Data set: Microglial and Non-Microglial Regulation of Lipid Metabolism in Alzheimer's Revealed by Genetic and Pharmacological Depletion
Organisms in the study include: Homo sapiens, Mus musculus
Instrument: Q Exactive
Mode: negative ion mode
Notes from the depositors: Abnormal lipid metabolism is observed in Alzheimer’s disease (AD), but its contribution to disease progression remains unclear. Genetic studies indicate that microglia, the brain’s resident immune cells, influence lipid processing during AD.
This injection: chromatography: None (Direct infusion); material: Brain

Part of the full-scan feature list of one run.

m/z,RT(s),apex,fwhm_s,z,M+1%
860.552,156,5.3e4,4,-,-
904.594,157,5.3e4,5,-,-
880.608,157,4.9e4,6,-,-
806.499,157,5.1e4,13,-,-
830.624,157,4.8e4,18,-,-
795.530,158,7.4e4,16,-,-
818.579,158,5.6e4,5,-,-
685.587,158,4.8e4,21,-,-
864.564,159,6.1e4,27,-,-
769.499,159,6.3e4,7,-,-
625.941,159,6.0e4,12,-,-
952.928,159,6.0e4,10,-,-
874.649,159,5.7e4,10,-,-
820.602,160,6.2e4,12,-,-
944.507,160,5.1e4,33,-,-
781.512,160,7.2e4,30,-,-
676.945,160,6.4e4,32,-,-
788.939,160,5.0e4,8,-,-
879.497,160,4.8e4,10,-,-
819.571,160,4.5e4,9,-,-
844.484,160,4.5e4,6,-,-
866.514,161,5.5e4,25,-,-
641.525,161,5.3e4,9,-,-
798.555,161,2.3e5,5,-,-
619.285,161,5.0e4,9,-,-
752.555,162,9.4e4,15,-,-
824.527,162,6.3e4,20,-,-
734.530,162,6.3e4,42,-,-
759.936,162,5.7e4,9,-,-
851.609,162,5.4e4,25,-,-
659.516,162,5.1e4,13,-,-
791.595,162,5.0e4,4,-,-
850.516,162,5.9e4,9,1,71
785.486,163,6.2e4,52,-,-
651.472,163,5.6e4,23,-,-
806.499,163,5.2e4,15,-,-
760.483,163,5.1e4,23,-,-
958.915,163,6.9e4,9,-,-
545.318,163,6.0e4,20,-,-
884.444,163,5.9e4,74,-,-
790.416,163,5.8e4,19,-,-
662.535,163,4.8e4,26,-,-
748.524,164,3.3e5,135,-,-
787.526,164,2.1e5,13,-,-
975.918,164,7.3e4,3,-,-
847.502,164,6.1e4,49,-,-
702.541,164,5.7e4,41,-,-
680.571,164,5.1e4,18,-,-
632.445,164,5.0e4,12,-,-
884.469,164,4.7e4,6,-,-
875.924,164,6.9e4,18,-,-
718.532,164,6.4e4,9,-,-
898.484,164,6.0e4,39,-,-
877.668,164,5.4e4,16,-,-
880.609,164,5.0e4,11,-,-
760.944,164,4.9e4,7,-,-
798.553,165,2.1e5,3,-,-
776.546,165,1.6e5,7,-,-
838.631,165,1.1e5,9,-,-
872.634,165,7.1e4,13,-,-
751.425,165,6.1e4,25,-,-
742.936,165,1.1e5,21,-,-
793.555,165,7.9e4,10,-,-
590.497,165,4.7e4,11,-,-
834.575,165,4.6e4,16,-,-
845.606,166,5.3e4,12,-,-
807.569,166,5.0e4,18,-,-
850.519,166,7.4e4,3,-,-
821.465,166,6.0e4,52,-,-
625.941,166,5.0e4,6,-,-
747.432,167,5.8e4,9,-,-
569.440,167,4.7e4,5,-,-
856.496,167,6.5e4,12,-,-
558.330,167,4.8e4,3,-,-
958.916,168,5.7e4,3,-,-
874.649,170,5.4e4,4,-,-
923.608,170,4.9e4,21,-,-
893.617,171,4.5e4,6,-,-
870.618,172,4.5e4,6,-,-
906.593,173,4.8e4,4,-,-
662.535,173,4.6e4,5,-,-
798.556,174,3.2e5,58,-,-
787.526,174,2.1e5,9,-,-
925.921,174,7.2e4,15,-,-
855.520,174,5.2e4,5,-,-
887.843,174,4.9e4,4,-,-
772.580,174,4.5e4,6,-,-
850.519,174,6.5e4,22,-,-
953.834,174,6.1e4,8,-,-
890.680,174,5.9e4,8,-,-
880.609,174,5.7e4,13,-,-
888.932,174,5.6e4,6,-,-
619.285,174,5.2e4,9,-,-
759.936,175,6.3e4,20,-,-
625.941,175,5.4e4,6,-,-
558.330,176,5.0e4,10,-,-
873.519,176,5.0e4,4,-,-
858.923,176,6.4e4,18,-,-
800.562,176,6.0e4,45,-,-
780.408,176,5.8e4,30,-,-
546.311,176,5.4e4,15,-,-
904.594,176,5.2e4,15,-,-
878.518,177,7.8e4,51,-,-
958.915,177,6.9e4,10,-,-
851.608,177,6.4e4,12,-,-
908.636,177,6.3e4,8,-,-
746.557,177,6.3e4,26,-,-
790.416,177,6.0e4,16,-,-
788.939,177,5.8e4,6,-,-
834.575,177,5.0e4,7,-,-
824.527,177,4.8e4,9,-,-
818.578,177,4.4e4,14,-,-
776.477,177,4.4e4,4,-,-
626.948,177,7.9e4,42,-,-
946.577,177,7.5e4,29,-,-
792.564,177,7.5e4,27,-,-
769.499,177,6.2e4,15,-,-
877.528,177,6.2e4,26,-,-
726.453,177,5.7e4,39,-,-
975.917,177,5.3e4,4,-,-
783.529,177,5.3e4,15,-,-
910.934,177,5.0e4,6,-,-
718.525,178,7.1e4,7,-,-
760.413,178,6.0e4,14,-,-
919.596,178,5.9e4,7,-,-
910.548,178,4.9e4,4,-,-
506.322,178,4.7e4,4,-,-
807.569,178,4.5e4,4,-,-
779.477,179,5.4e4,17,-,-
655.504,179,4.5e4,10,-,-
524.296,180,6.6e4,7,-,-
856.496,180,5.8e4,9,-,-
604.513,180,4.4e4,3,-,-
795.530,181,6.0e4,8,-,-
820.602,181,5.8e4,14,-,-
747.432,181,5.4e4,8,-,-
781.512,181,6.1e4,18,-,-
855.519,181,5.7e4,29,-,-
806.499,181,5.4e4,7,-,-
626.525,181,5.2e4,10,-,-
730.562,182,6.4e4,60,-,-
895.577,182,6.3e4,94,-,-
838.639,182,5.0e4,4,-,-
833.502,183,6.3e4,24,-,-
721.500,183,6.0e4,15,-,-
849.593,183,5.0e4,6,-,-
632.445,183,4.9e4,2,-,-
819.571,183,4.5e4,6,-,-
769.499,184,4.8e4,4,-,-
810.539,185,5.6e4,3,-,-
760.413,185,5.2e4,3,-,-
810.941,185,4.6e4,5,-,-
746.557,185,5.0e4,13,-,-
877.623,186,5.7e4,14,-,-
787.526,186,1.9e5,7,-,-
856.495,187,4.7e4,4,-,-
866.515,188,4.8e4,10,-,-
751.425,188,4.5e4,8,-,-
904.513,188,5.9e4,32,-,-
874.649,188,5.6e4,11,-,-
793.546,188,5.4e4,5,-,-
879.497,188,5.3e4,3,-,-
730.562,188,5.2e4,4,-,-
604.513,188,5.1e4,14,-,-
824.526,188,4.7e4,10,-,-
752.942,188,4.4e4,5,-,-
786.927,189,4.9e4,5,-,-
887.844,189,4.9e4,7,-,-
834.575,189,4.6e4,12,-,-
619.285,189,4.6e4,3,-,-
826.935,189,7.8e4,67,-,-
809.587,189,7.3e4,25,-,-
946.577,189,6.9e4,6,-,-
754.493,189,6.7e4,34,-,-
925.921,189,6.4e4,15,-,-
631.485,189,5.6e4,54,-,-
558.330,189,5.6e4,15,-,-
581.291,189,5.3e4,12,-,-
807.569,189,4.9e4,5,-,-
768.953,189,4.7e4,7,-,-
890.680,189,4.5e4,10,-,-
911.463,189,4.5e4,5,-,-
852.934,189,4.5e4,9,-,-
532.295,189,4.5e4,13,-,-
787.526,190,2.1e5,4,-,-
900.482,190,6.7e4,4,-,-
953.835,190,4.9e4,8,-,-
805.471,190,6.8e4,22,-,-
788.939,190,6.6e4,13,-,-
734.530,191,7.0e4,47,-,-
676.945,191,6.0e4,11,-,-
908.919,191,6.0e4,11,-,-
769.499,191,5.7e4,8,-,-
864.565,191,5.7e4,10,-,-
718.533,191,5.6e4,4,-,-
801.481,191,5.5e4,26,-,-
662.535,191,5.3e4,19,-,-
759.469,192,5.8e4,9,-,-
787.526,193,1.7e5,3,-,-
776.477,193,6.6e4,14,-,-
821.932,193,4.8e4,2,-,-
904.594,193,4.5e4,5,-,-
689.482,193,5.2e4,42,-,-
632.445,194,4.6e4,6,-,-
610.448,194,4.6e4,5,-,-
851.609,195,5.4e4,10,-,-
870.618,195,4.6e4,9,-,-
820.602,195,6.6e4,8,-,-
792.564,195,5.2e4,9,-,-
730.562,195,4.4e4,6,-,-
833.502,197,6.2e4,10,-,-
866.514,197,5.1e4,20,-,-
791.596,197,4.9e4,3,-,-
806.499,197,4.8e4,8,-,-
772.580,198,5.2e4,18,-,-
790.416,198,5.0e4,7,-,-
819.546,199,7.0e4,16,-,-
633.501,199,6.6e4,17,-,-
793.554,199,5.9e4,4,-,-
511.370,199,5.1e4,6,-,-
760.483,199,5.0e4,13,-,-
969.942,199,4.9e4,4,-,-
795.530,199,6.3e4,5,-,-
746.556,199,6.2e4,4,-,-
751.424,199,5.1e4,6,-,-
824.526,199,5.0e4,2,-,-
852.934,200,5.7e4,7,-,-
818.579,200,5.5e4,7,-,-
877.528,201,4.7e4,4,-,-
783.528,202,4.7e4,19,-,-
787.526,203,1.9e5,9,-,-
776.477,203,4.5e4,3,-,-
944.507,203,6.3e4,39,-,-
780.408,203,5.4e4,16,-,-
726.453,203,5.1e4,21,-,-
619.285,203,4.9e4,18,-,-
779.477,203,4.8e4,14,-,-
545.318,203,4.8e4,4,-,-
686.950,203,4.4e4,3,-,-
581.291,204,5.0e4,10,-,-
659.516,204,4.8e4,15,-,-
807.569,204,4.5e4,4,-,-
787.526,204,1.8e5,7,-,-
718.530,204,7.4e4,3,-,-
558.330,204,5.2e4,21,-,-
643.444,204,4.8e4,19,-,-
820.602,205,4.6e4,9,-,-
793.555,206,8.3e4,21,-,-
676.945,206,8.0e4,11,-,-
768.953,206,6.4e4,14,-,-
876.482,206,6.4e4,8,-,-
510.377,206,5.9e4,17,-,-
730.562,206,5.4e4,16,-,-
865.666,206,4.9e4,4,-,-
759.469,206,4.6e4,9,-,-
632.445,207,4.8e4,18,-,-
662.535,208,4.5e4,5,-,-
851.609,208,5.6e4,12,-,-
818.579,208,5.0e4,5,-,-
746.408,208,4.8e4,4,-,-
718.531,209,6.2e4,7,-,-
975.917,209,5.6e4,8,-,-
752.942,210,4.7e4,7,-,-
902.948,210,4.7e4,4,-,-
721.500,210,6.2e4,21,-,-
806.499,210,4.6e4,5,-,-
506.322,210,4.5e4,4,-,-
874.649,211,5.3e4,11,-,-
770.566,211,5.1e4,6,-,-
833.501,211,6.6e4,13,-,-
524.296,212,4.9e4,6,-,-
834.575,212,4.8e4,22,-,-
545.318,212,4.7e4,10,-,-
792.565,214,6.7e4,9,-,-
809.933,214,5.9e4,10,-,-
880.607,214,5.1e4,17,-,-
610.448,214,4.7e4,5,-,-
787.526,214,1.9e5,19,-,-
742.936,214,1.3e5,33,-,-
946.577,214,6.4e4,42,-,-
805.471,214,5.6e4,17,-,-
556.314,214,5.6e4,4,-,-
546.311,214,5.0e4,37,-,-
910.548,215,6.1e4,55,-,-
785.486,215,4.8e4,10,-,-
772.581,215,4.5e4,6,-,-
838.632,215,7.7e4,5,-,-
898.485,218,6.9e4,35,-,-
734.530,218,6.7e4,5,-,-
680.572,218,5.3e4,3,-,-
849.593,218,4.8e4,13,-,-
886.840,218,2.5e5,55,1,17
804.934,218,1.5e5,3,-,-
581.431,218,1.2e5,13,1,34
953.835,218,8.4e4,3,-,-
855.933,218,6.1e4,32,-,-
752.941,218,5.9e4,3,-,-
852.934,218,5.8e4,32,-,-
538.956,218,5.3e4,3,-,-
786.927,218,5.1e4,13,-,-
969.942,218,4.9e4,5,-,-
718.528,219,6.1e4,7,-,-
988.924,219,5.4e4,7,-,-
918.925,219,6.5e4,42,-,-
807.569,219,5.4e4,3,-,-
511.370,220,4.9e4,25,-,-
730.562,220,4.5e4,3,-,-
781.512,221,5.9e4,15,-,-
759.470,221,5.2e4,23,-,-
925.921,221,7.7e4,38,-,-
768.953,221,6.4e4,13,-,-
660.445,221,4.4e4,5,-,-
877.623,223,5.3e4,16,-,-
792.565,224,5.9e4,23,-,-
833.501,224,5.1e4,5,-,-
855.520,224,6.8e4,20,-,-
776.939,224,5.9e4,15,-,-
884.444,224,5.8e4,8,-,-
819.571,225,4.7e4,3,-,-
643.444,226,5.4e4,10,-,-
834.944,227,5.6e4,5,-,-
632.445,227,4.6e4,6,-,-
806.497,227,4.5e4,3,-,-
809.933,228,6.4e4,9,-,-
858.654,228,5.5e4,13,-,-
910.934,228,5.0e4,16,-,-
877.528,228,5.3e4,8,-,-
879.497,228,5.2e4,5,-,-
953.835,228,5.1e4,17,-,-
689.482,229,5.5e4,18,-,-
751.425,229,5.1e4,7,-,-
847.502,229,5.0e4,24,-,-
821.932,229,4.8e4,10,-,-
772.580,229,4.8e4,17,-,-
838.536,229,4.7e4,10,-,-
831.485,229,4.6e4,6,-,-
850.517,230,5.9e4,17,-,-
746.557,230,5.6e4,8,-,-
798.555,231,2.3e5,9,-,-
768.953,231,6.2e4,5,-,-
718.531,231,5.8e4,8,-,-
758.931,231,5.5e4,6,-,-
785.486,231,5.2e4,8,-,-
686.950,231,5.2e4,12,-,-
877.669,231,4.7e4,7,-,-
752.556,232,6.3e4,5,-,-
558.330,232,5.6e4,5,-,-
923.608,232,5.1e4,5,-,-
851.608,232,5.0e4,11,-,-
855.520,234,5.2e4,3,-,-
726.453,234,5.4e4,8,-,-
798.554,235,2.3e5,4,-,-
781.512,235,4.7e4,7,-,-
506.322,235,5.3e4,10,-,-
752.942,235,4.8e4,17,-,-
545.318,235,4.4e4,3,-,-
560.452,237,5.9e4,4,-,-
